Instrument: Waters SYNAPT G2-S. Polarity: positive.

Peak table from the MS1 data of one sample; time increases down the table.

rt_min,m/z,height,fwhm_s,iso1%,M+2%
0.44,239.1493,4.0e2,28,-,-
0.44,836.7669,3.0e2,43,-,-
0.58,280.1918,4.8e2,40,-,-
0.58,825.7677,2.7e2,48,-,-
0.58,751.5614,2.5e2,28,-,-
0.58,193.1694,2.3e2,35,-,-
0.58,809.7369,2.0e2,25,-,-
0.63,487.5021,6.6e2,35,-,-
0.63,664.4468,4.6e2,40,-,-
0.63,311.2017,3.1e2,16,-,-
0.63,388.2523,2.9e2,32,-,-
0.63,783.7169,2.7e2,32,-,-
0.71,118.0653,3.1e2,20,-,-
0.71,483.2169,3.1e2,20,-,-
0.71,252.1700,2.6e2,28,-,-
0.71,347.3137,2.2e2,41,-,-
0.71,431.0820,2.1e2,32,-,-
0.77,206.1171,6.5e2,45,-,-
0.77,728.2169,4.7e2,25,-,-
0.77,153.0908,3.6e2,23,-,-
0.77,187.1273,3.3e2,40,-,-
0.77,837.7648,3.1e2,36,-,-
0.77,167.1524,2.7e2,36,-,-
0.77,527.2445,2.6e2,36,-,-
0.77,774.5922,2.1e2,25,-,-
0.85,328.2084,4.6e2,23,-,-
0.85,241.2729,3.9e2,21,-,-
0.85,211.1799,3.7e2,36,-,-
0.85,297.2160,3.1e2,16,-,-
0.85,690.1959,2.8e2,23,-,-
0.85,237.1596,2.7e2,40,-,-
0.85,505.1066,2.5e2,28,-,-
0.85,129.1023,2.1e2,16,-,-
0.85,319.1124,2.0e2,23,-,-
0.91,808.7355,4.6e2,16,-,-
0.91,430.0858,4.1e2,35,-,-
0.91,311.2691,3.4e2,28,-,-
0.91,268.9786,2.8e2,52,-,-
0.99,727.2186,9.2e2,52,-,-
0.99,226.1432,3.3e2,43,-,-
1.04,504.1066,4.0e2,52,-,-
1.04,522.6002,2.6e2,43,-,-
1.32,177.1122,9.6e2,25,-,-
1.32,137.0957,8.8e2,25,-,-
1.39,149.0965,8.3e2,22,-,-
1.39,326.9651,7.9e2,37,-,-
1.39,503.1044,6.2e2,37,-,-
1.96,415.2128,9.3e2,17,-,-
2.08,840.5545,1.0e3,61,-,-
2.08,119.0861,1.0e3,37,-,-
2.08,120.9825,6.3e2,32,-,-
2.16,133.0761,1.0e3,37,-,-
2.16,743.5329,7.2e2,29,-,-
2.16,786.4959,6.4e2,17,-,-
2.16,489.3172,6.2e2,139,-,-
2.16,445.2904,5.9e2,24,-,-
2.16,773.5836,5.9e2,32,-,-
2.22,176.8755,9.3e2,53,-,-
2.22,154.0506,8.2e2,25,-,-
2.22,289.1410,7.7e2,164,-,-
2.22,746.5566,6.5e2,32,-,-
2.22,177.1120,6.5e2,36,-,-
2.22,139.1234,6.3e2,274,-,-
2.30,796.5874,5.2e2,41,-,-
2.30,234.1848,5.1e2,25,-,-
2.36,791.5299,9.0e2,58,-,-
2.36,562.3471,8.5e2,29,-,-
2.36,103.9561,8.5e2,90,-,-
2.36,842.4950,8.1e2,37,-,-
2.36,795.5085,8.0e2,37,-,-
2.36,734.5738,7.2e2,20,-,-
2.36,209.1643,5.8e2,50,-,-
2.36,144.9823,5.4e2,70,-,-
2.36,239.1473,5.3e2,17,-,-
2.36,399.2504,5.1e2,37,-,-
2.36,163.0758,5.1e2,103,-,-
2.36,140.0018,4.9e2,46,-,-
2.36,761.3898,4.2e2,69,-,-
2.36,678.4696,4.1e2,34,-,-
2.44,650.4358,9.0e2,37,-,-
2.44,770.5529,8.8e2,37,-,-
2.44,821.5501,7.7e2,37,-,-
2.44,195.1858,7.6e2,189,-,-
2.44,663.4601,7.3e2,46,-,-
2.44,836.5478,7.0e2,20,-,-
2.44,105.9543,5.8e2,37,-,-
2.44,660.4187,5.4e2,20,-,-
2.44,457.2724,4.7e2,25,-,-
2.50,212.2369,9.9e2,252,-,-
2.50,813.6782,9.0e2,57,-,-
2.50,125.0712,7.9e2,177,-,-
2.50,111.0921,6.7e2,127,-,-
2.50,138.0916,6.5e2,32,-,-
2.50,848.5722,6.2e2,41,-,-
2.50,786.5044,6.1e2,20,-,-
2.50,686.4342,5.7e2,29,-,-
2.50,415.2517,5.5e2,25,-,-
2.56,606.3731,9.9e2,37,-,-
2.56,830.5172,9.4e2,29,-,-
2.56,620.3879,8.4e2,24,-,-
2.56,607.3784,7.0e2,25,-,-
2.56,369.3830,6.7e2,168,-,-
2.56,207.0327,6.5e2,42,-,-
2.56,165.0695,5.9e2,74,-,-
2.56,843.5037,5.3e2,29,-,-
2.56,585.2820,5.1e2,36,-,-
2.56,145.1016,4.8e2,168,-,-
2.56,710.2048,4.6e2,49,-,-
2.56,114.8932,3.9e2,41,-,-
2.64,500.2936,9.5e2,24,-,-
2.64,357.0661,8.7e2,53,-,-
2.64,815.6939,7.9e2,62,-,-
2.64,251.0467,6.6e2,44,-,-
2.64,339.2903,6.3e2,49,-,-
2.70,621.3905,5.9e2,62,-,-
2.70,239.1763,4.9e2,29,-,-
2.70,366.1610,4.9e2,29,-,-
2.70,152.1067,3.8e2,25,-,-
2.78,531.3025,1.0e3,37,-,-
2.78,214.2529,8.4e2,160,-,-
2.78,590.1935,8.0e2,95,-,-
2.78,717.3647,5.0e2,29,-,-
2.84,167.0821,8.9e2,45,-,-
2.84,375.2140,8.8e2,61,-,-
2.84,650.3982,8.7e2,45,-,-
2.84,614.1778,6.5e2,62,-,-
2.84,349.1823,5.7e2,62,-,-
2.84,331.2061,5.7e2,41,-,-
2.92,133.0639,1.1e3,291,-,-
2.92,782.1373,8.4e2,54,-,-
2.92,835.6057,7.1e2,24,-,-
2.92,125.1077,6.9e2,86,-,-
2.98,538.1618,9.5e2,128,-,-
2.98,289.0314,8.8e2,15,-,-
2.98,242.2842,6.8e2,71,-,-
2.98,535.3173,5.6e2,29,-,-
2.98,585.2900,5.4e2,69,-,-
2.98,280.1899,4.9e2,37,-,-
3.04,552.4000,9.4e2,41,-,-
3.04,846.5211,8.8e2,37,-,-
3.04,550.3247,7.7e2,41,-,-
3.04,459.4742,6.7e2,95,-,-
3.04,368.4240,5.4e2,137,-,-
3.04,666.1400,4.9e2,91,-,-
3.04,611.3520,4.9e2,20,-,-
3.04,225.1616,4.2e2,41,-,-
3.12,804.5571,1.1e3,25,-,-
3.12,500.2995,9.5e2,46,-,-
3.12,306.3048,5.1e2,62,-,-
3.18,192.1379,8.0e2,122,-,-
3.18,530.3060,8.0e2,79,-,-
3.18,124.0874,7.5e2,249,-,-
3.18,790.5401,6.8e2,32,-,-
3.26,175.0443,8.8e2,17,-,-
3.26,551.6289,8.5e2,179,-,-
3.26,363.2858,7.6e2,89,-,-
3.26,727.2311,7.1e2,62,-,-
3.26,578.2282,6.7e2,49,-,-
3.26,689.1980,6.6e2,237,-,-
3.26,526.3273,5.7e2,61,-,-
3.26,269.2263,5.6e2,69,-,-
3.26,388.3925,5.6e2,260,-,-
3.26,540.2798,5.5e2,53,-,-
3.26,286.3101,5.3e2,49,-,-
3.26,479.2623,4.4e2,50,-,-
3.26,710.2012,3.9e2,24,-,-
3.26,591.3231,3.8e2,29,-,-
3.32,237.1956,9.0e2,95,-,-
3.32,503.3285,8.5e2,37,-,-
3.32,119.0357,8.2e2,37,-,-
3.32,501.2820,6.9e2,20,-,-
3.32,141.0702,6.8e2,131,-,-
3.32,548.2733,6.6e2,29,-,-
3.32,133.0857,6.3e2,66,-,-
3.32,210.1855,6.2e2,152,-,-
3.32,210.1570,6.1e2,46,-,-
3.32,251.0463,6.0e2,191,-,-
3.32,359.2576,5.6e2,37,-,-
3.32,631.1121,5.5e2,132,-,-
3.32,632.3950,5.2e2,37,-,-
3.32,650.1641,5.2e2,86,-,-
3.32,161.1329,5.1e2,25,-,-
3.32,752.2227,4.9e2,45,-,-
3.32,174.0908,4.1e2,25,-,-
3.32,576.3277,4.0e2,37,-,-
3.40,541.2562,1.1e3,91,-,-
3.40,508.3371,1.0e3,41,-,-
3.40,475.2194,1.0e3,20,-,-
3.40,185.1322,8.1e2,115,-,-
3.40,536.2418,6.9e2,78,-,-
3.40,484.2792,6.6e2,57,-,-
3.40,515.2873,5.2e2,42,-,-
3.40,446.2450,5.1e2,29,-,-
3.40,166.1590,5.0e2,160,-,-
3.40,102.0919,4.1e2,126,-,-
3.40,509.3476,4.0e2,37,-,-
3.40,153.0699,3.2e2,32,-,-
3.46,401.2348,9.7e2,57,-,-
3.46,528.2959,8.6e2,37,-,-
3.46,482.3598,8.6e2,66,-,-
3.46,195.1192,8.1e2,86,-,-
3.46,197.1307,7.0e2,41,-,-
3.46,503.1042,6.2e2,123,-,-
3.46,213.1630,5.7e2,143,-,-
3.46,118.0657,5.5e2,131,-,-
3.46,837.7547,5.4e2,25,-,-
3.46,115.0548,4.8e2,42,-,-
3.46,268.9775,3.9e2,24,-,-
3.52,371.0635,8.3e2,156,-,-
3.52,219.1863,7.0e2,135,-,-
3.52,157.1015,5.3e2,151,-,-
3.52,211.1478,5.1e2,37,-,-
3.52,804.2462,4.3e2,20,-,-
3.52,131.0859,4.0e2,49,-,-
3.60,468.3044,8.8e2,25,-,-
3.60,297.0450,8.6e2,225,-,-
3.60,128.0622,6.1e2,147,-,-
3.60,218.1076,5.3e2,127,-,-
3.60,693.1730,4.7e2,34,-,-
3.60,226.1444,4.7e2,66,-,-
3.60,225.1966,4.1e2,44,-,-
3.60,144.9824,4.0e2,36,-,-
3.66,532.2780,8.9e2,46,-,-
3.66,223.1474,8.3e2,101,-,-
3.66,614.1799,8.0e2,66,-,-
3.66,786.5874,7.1e2,29,-,-
3.66,237.1611,6.9e2,140,-,-
3.66,457.2706,6.0e2,83,-,-
3.66,343.9916,4.9e2,25,-,-
3.66,239.1786,4.6e2,49,-,-
3.66,182.1903,4.4e2,103,-,-
3.66,342.3076,4.3e2,45,-,-
3.66,151.0961,4.2e2,53,-,-
3.66,295.2027,4.1e2,49,-,-
3.66,222.1699,3.9e2,45,-,-
3.74,623.5001,8.7e2,57,-,-
3.74,812.5360,8.5e2,50,-,-
3.74,651.5315,7.6e2,41,-,-
3.74,487.5059,6.7e2,151,-,-
3.74,664.4605,5.2e2,33,-,-
3.74,280.1898,4.6e2,24,-,-
3.74,542.2591,4.4e2,62,-,-
3.74,501.2790,4.3e2,24,-,-
3.74,723.5060,4.1e2,36,-,-
3.74,263.1782,4.0e2,69,-,-
3.80,537.1702,7.9e2,57,-,-
3.80,837.2381,6.5e2,32,-,-
3.80,199.1802,6.3e2,167,-,-
3.80,283.1745,5.3e2,41,-,-
3.80,521.2742,5.0e2,45,-,-
3.80,143.0860,4.9e2,86,-,-
3.88,476.2740,1.0e3,32,-,-
3.88,808.5072,9.5e2,33,59,-
3.88,347.1818,7.4e2,164,-,-
3.88,327.0771,7.2e2,103,-,-
3.88,220.1326,6.4e2,24,-,-
3.88,608.2278,6.1e2,53,-,-
3.88,138.0919,6.1e2,78,-,-
3.88,603.5302,5.7e2,25,-,-
3.88,452.2776,4.8e2,29,-,-
3.88,153.1391,4.4e2,45,-,-
3.88,502.2565,4.3e2,61,-,-
3.88,592.2553,4.3e2,66,-,-
3.88,597.4823,3.9e2,29,-,-
3.88,284.0239,3.2e2,62,-,-
3.94,207.0322,9.7e2,176,-,-
3.94,342.0161,7.0e2,167,-,-
3.94,497.2392,6.6e2,45,-,-
3.94,282.2788,4.1e2,15,-,-
3.94,176.1066,4.1e2,74,-,-
3.94,430.2412,4.0e2,44,-,-
4.00,112.8961,9.6e2,37,-,-
4.00,356.9635,9.5e2,20,-,-
4.00,113.0350,9.2e2,24,-,-
4.00,399.2490,5.7e2,103,-,-
4.00,186.1124,5.6e2,32,-,-
4.00,804.2379,4.9e2,49,-,-
4.00,562.2285,4.4e2,20,-,-
4.00,571.2848,4.3e2,29,-,-
4.00,167.1535,4.1e2,32,-,-
4.00,810.5892,4.0e2,57,-,-
4.00,166.0740,3.5e2,20,-,-
4.08,515.5352,8.3e2,189,-,-
4.08,254.1169,8.3e2,32,-,-
4.08,237.2320,5.7e2,265,-,-
4.08,223.2172,5.3e2,111,-,-
4.08,179.0358,4.9e2,57,-,-
4.08,181.1004,4.5e2,94,-,-
4.08,724.1008,4.3e2,37,-,-
4.08,105.0338,4.1e2,147,-,-
4.14,195.1570,7.3e2,179,-,-
4.14,459.4718,6.7e2,94,-,-
4.14,294.2061,6.7e2,115,-,-
4.14,710.2019,6.3e2,114,-,-
4.14,295.2058,5.9e2,37,-,-
4.14,195.1218,5.5e2,97,-,-
4.14,836.5278,5.4e2,40,-,-
4.14,250.1890,4.9e2,62,-,-
4.14,335.1251,4.7e2,61,-,-
4.14,427.3878,2.9e2,42,-,-
4.22,413.2640,8.3e2,45,-,-
4.22,431.2764,6.7e2,20,-,-
4.22,650.1681,6.5e2,61,-,-
4.22,760.5884,6.5e2,37,-,-
4.22,560.2992,5.3e2,24,-,-
4.22,395.1674,4.9e2,74,-,-
4.22,241.1945,4.6e2,29,-,-
4.22,478.2578,4.5e2,33,-,-
4.22,701.4071,4.5e2,74,-,-
4.22,483.2732,4.4e2,37,-,-
4.22,152.0624,4.0e2,33,-,-
4.22,311.2035,3.9e2,85,-,-
4.22,170.1658,3.0e2,37,-,-
4.28,227.1791,8.5e2,49,-,-
4.28,199.1478,8.1e2,115,-,-
4.28,351.0985,7.3e2,159,-,-
4.28,179.0854,6.8e2,32,-,-
4.28,165.0701,6.5e2,37,-,-
4.28,557.2530,6.3e2,57,-,-
4.28,171.1163,6.1e2,213,-,-
4.28,293.2254,5.6e2,73,-,-
4.28,324.3248,5.2e2,57,-,-
4.28,325.2109,3.8e2,69,-,-
4.28,380.2951,3.3e2,24,-,-
4.36,727.2218,9.9e2,82,48,-
4.36,209.2009,8.5e2,152,-,-
4.36,183.1161,6.8e2,106,-,-
4.36,286.3086,6.5e2,52,-,-
4.36,169.1007,5.9e2,57,-,-
4.36,155.0854,5.3e2,89,-,-
4.36,652.1640,3.1e2,32,-,-
4.42,266.9982,8.7e2,171,-,-
4.42,211.1464,7.9e2,29,-,-
4.42,348.3247,6.7e2,189,-,-
4.42,234.9393,6.2e2,15,-,-
4.42,116.1074,5.8e2,49,-,-
4.42,135.0666,5.7e2,44,-,-
4.42,239.1773,5.4e2,57,-,-
4.42,343.9917,4.3e2,114,-,-
4.42,137.3302,4.0e2,32,-,-
4.42,184.1698,4.0e2,45,-,-
4.47,196.9828,9.8e2,20,-,-
4.47,137.3379,9.5e2,20,-,-
4.47,357.0119,7.7e2,204,-,-
4.47,353.2450,7.1e2,45,-,-
4.47,497.2336,6.3e2,57,-,-
4.47,600.5091,5.9e2,25,-,-
4.47,296.2939,5.4e2,98,-,-
4.47,283.1741,5.4e2,159,-,-
4.47,137.3248,3.7e2,37,-,-
4.55,227.1822,8.2e2,65,-,-
4.55,250.9130,6.0e2,20,-,-
4.55,295.0650,5.9e2,24,-,-
4.55,130.1225,5.2e2,17,-,-
4.55,259.2822,4.9e2,29,-,-
4.55,137.0681,3.2e2,25,-,-
4.61,188.1758,8.7e2,24,-,-
4.61,346.3092,7.3e2,232,-,-
4.61,285.3342,6.9e2,189,-,-
4.61,803.2328,6.5e2,20,-,-
4.61,231.2504,5.5e2,115,-,-
4.61,137.3065,5.0e2,40,-,-
4.61,219.0354,4.8e2,20,-,-
4.61,100.0762,4.4e2,37,-,-
4.61,621.3971,3.3e2,28,-,-
4.69,180.0318,9.0e2,20,-,-
4.69,363.2823,4.7e2,73,-,-
4.69,371.3248,4.2e2,114,-,-
4.69,571.2849,3.8e2,45,-,-
4.69,237.0794,3.7e2,69,-,-
4.69,261.1952,3.6e2,28,-,-
4.75,206.1173,7.4e2,240,-,-
4.75,666.3797,6.6e2,57,-,-
4.75,722.5138,4.6e2,49,-,-
4.75,363.3088,4.4e2,109,-,-
4.75,639.2888,4.4e2,52,-,-
4.75,137.2972,4.3e2,32,-,-
4.83,260.1859,9.0e2,42,-,-
4.83,191.0556,7.6e2,32,-,-
4.83,306.3060,7.2e2,174,-,-
4.83,326.9655,6.6e2,220,-,-
4.83,374.2783,5.5e2,37,-,-
4.83,241.2352,5.2e2,97,-,-
4.89,372.0642,5.7e2,40,-,-
4.89,613.1719,5.4e2,37,-,-
4.89,309.2195,5.3e2,40,-,-
4.89,512.4136,3.7e2,97,-,-
4.89,209.0109,3.4e2,40,-,-
4.89,239.1478,3.0e2,33,-,-
4.89,203.1790,3.0e2,49,-,-
4.89,177.1280,2.3e2,28,-,-
4.95,371.2574,9.7e2,49,-,-
4.95,448.0495,9.4e2,17,-,-
4.95,429.0876,9.1e2,37,-,-
4.95,393.0490,8.2e2,15,-,-
4.95,283.0489,8.1e2,24,-,-
4.95,466.9816,7.8e2,15,-,-
4.95,464.9821,5.7e2,20,-,-
4.95,343.0164,5.7e2,32,-,-
4.95,354.2839,4.6e2,44,-,-
